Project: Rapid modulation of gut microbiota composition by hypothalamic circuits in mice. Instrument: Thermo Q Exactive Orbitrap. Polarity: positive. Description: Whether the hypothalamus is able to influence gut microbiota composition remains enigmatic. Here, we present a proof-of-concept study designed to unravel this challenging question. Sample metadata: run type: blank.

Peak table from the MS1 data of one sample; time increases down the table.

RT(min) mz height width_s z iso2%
27.07 208.9183 2.3e5 230 - -
27.07 82.0526 8.1e4 32 - -
27.07 68.0451 2.8e4 54 - -
27.07 334.8213 2.4e4 109 - -
27.07 169.1334 2.4e4 359 - -
27.07 161.1072 2.3e4 272 - -
27.07 172.1079 2.1e4 61 - -
27.07 309.8694 2.0e4 80 - -
27.07 171.9928 1.9e4 48 - -
27.07 206.1538 1.8e4 29 - -
27.07 183.0877 1.5e4 38 - -
27.12 80.9479 2.2e5 125 - -
27.12 172.9562 1.9e5 246 - -
27.12 277.9217 1.4e5 224 - -
27.12 167.9224 7.8e4 150 - -
27.12 96.0573 5.7e4 16 - -
27.12 84.0443 5.3e4 205 - -
27.12 335.8795 3.7e4 131 - -
27.12 332.8240 2.9e4 80 - -
27.12 215.1253 2.6e4 35 - -
27.12 152.0584 2.6e4 74 - -
27.12 239.8576 2.3e4 32 - -
27.12 215.9839 2.1e4 22 - -
27.12 192.1017 2.1e4 42 - -
27.12 85.0761 1.9e4 64 - -
27.12 144.1746 1.6e4 29 - -
27.18 165.9254 2.3e5 230 - -
27.18 61.0399 2.1e5 38 - -
27.18 293.8955 9.1e4 224 - -
27.18 221.0255 2.3e4 115 - -
27.18 121.0589 2.2e4 61 - -
27.18 128.1433 2.1e4 54 - -
27.18 156.1130 1.9e4 16 - -
27.18 180.0216 1.9e4 29 - -
27.18 126.1276 1.8e4 19 - -
27.23 102.0913 2.8e5 86 - -
27.23 89.0426 2.1e4 32 - -
27.23 268.8736 2.1e4 58 - -
27.28 83.0805 1.9e5 13 - -
27.34 223.8838 4.4e4 83 - -
